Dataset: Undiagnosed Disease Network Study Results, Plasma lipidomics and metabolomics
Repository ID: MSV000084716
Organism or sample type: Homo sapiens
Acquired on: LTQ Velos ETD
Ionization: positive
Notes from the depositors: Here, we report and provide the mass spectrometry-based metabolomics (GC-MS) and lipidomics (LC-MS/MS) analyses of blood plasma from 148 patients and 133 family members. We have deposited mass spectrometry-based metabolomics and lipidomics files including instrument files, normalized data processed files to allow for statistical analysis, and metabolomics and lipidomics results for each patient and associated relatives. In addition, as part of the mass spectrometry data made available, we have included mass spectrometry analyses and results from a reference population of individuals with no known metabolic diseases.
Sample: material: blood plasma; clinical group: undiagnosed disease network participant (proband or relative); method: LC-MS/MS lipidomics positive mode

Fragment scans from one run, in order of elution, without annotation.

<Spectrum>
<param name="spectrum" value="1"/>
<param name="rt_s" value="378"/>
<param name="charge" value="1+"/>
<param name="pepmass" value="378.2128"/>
<mzs>97.080 99.111 101.082 113.091 115.135 123.126 157.158 248.224 360.257 361.183</mzs>
<intensities>34 44 32 55 41 29 34 28 100 60</intensities>
</Spectrum>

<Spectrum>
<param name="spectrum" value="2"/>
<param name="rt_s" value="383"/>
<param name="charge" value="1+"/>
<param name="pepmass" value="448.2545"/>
<mzs>99.040 123.144 141.102 169.092 318.249 403.363 413.278 429.331 430.381 431.256</mzs>
<intensities>23 20 26 31 32 21 25 27 84 100</intensities>
</Spectrum>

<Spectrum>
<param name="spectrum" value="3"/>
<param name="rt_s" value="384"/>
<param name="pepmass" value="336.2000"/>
<mzs>111.087 123.095 204.161 222.171 276.262 278.191 290.188 300.322 318.234 319.223</mzs>
<intensities>8 8 10 16 17 16 9 14 100 29</intensities>
</Spectrum>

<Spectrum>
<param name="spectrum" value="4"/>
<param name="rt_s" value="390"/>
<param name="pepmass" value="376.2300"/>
<mzs>97.066 99.036 113.118 115.080 123.124 157.094 169.167 341.195 358.354 359.191</mzs>
<intensities>12 42 10 10 9 48 9 37 37 100</intensities>
</Spectrum>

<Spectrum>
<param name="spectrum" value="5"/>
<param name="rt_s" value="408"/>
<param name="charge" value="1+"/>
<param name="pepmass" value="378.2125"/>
<mzs>99.132 101.134 111.091 115.135 123.137 157.164 248.125 318.348 360.238 361.203</mzs>
<intensities>29 27 16 30 24 33 23 15 100 67</intensities>
</Spectrum>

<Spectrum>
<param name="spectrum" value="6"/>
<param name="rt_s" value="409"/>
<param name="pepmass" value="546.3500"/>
<mzs>104.107 105.110 184.074 185.077 186.078 528.335 546.345</mzs>
<intensities>43 12 100 34 22 15 41</intensities>
</Spectrum>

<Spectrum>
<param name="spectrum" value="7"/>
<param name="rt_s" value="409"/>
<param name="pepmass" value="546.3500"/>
<mzs>184.046 185.065 186.072 526.419 527.417 528.351 529.353</mzs>
<intensities>21 7 4 4 38 100 23</intensities>
</Spectrum>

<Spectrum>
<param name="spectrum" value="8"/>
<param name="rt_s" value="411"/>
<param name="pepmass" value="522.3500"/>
<mzs>104.107 105.110 184.074 185.077 186.078 504.336 522.346</mzs>
<intensities>46 16 100 38 24 19 72</intensities>
</Spectrum>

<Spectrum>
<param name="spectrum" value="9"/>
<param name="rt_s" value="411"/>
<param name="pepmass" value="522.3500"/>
<mzs>184.057 185.064 186.059 486.433 502.365 503.429 504.374 505.041</mzs>
<intensities>25 10 6 3 4 32 100 2</intensities>
</Spectrum>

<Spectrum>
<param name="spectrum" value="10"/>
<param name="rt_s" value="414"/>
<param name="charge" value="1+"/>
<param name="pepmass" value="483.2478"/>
<mzs>104.107 146.982 184.074 185.077 258.111 299.259 337.274 439.222 464.314 483.249</mzs>
<intensities>38 23 100 5 2 3 11 3 8 67</intensities>
</Spectrum>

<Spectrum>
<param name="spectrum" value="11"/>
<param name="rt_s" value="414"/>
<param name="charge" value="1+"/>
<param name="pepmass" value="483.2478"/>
<mzs>104.101 146.966 184.055 185.090 337.271 359.264 464.337 465.316 483.248</mzs>
<intensities>12 3 32 3 2 3 88 43 100</intensities>
</Spectrum>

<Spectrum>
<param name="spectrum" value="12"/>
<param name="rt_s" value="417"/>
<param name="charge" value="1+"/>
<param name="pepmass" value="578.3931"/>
<mzs>517.288 518.331 519.259 520.362 543.354 559.445 560.506 561.402 569.336 569.980</mzs>
<intensities>4 4 6 100 9 22 32 22 7 5</intensities>
</Spectrum>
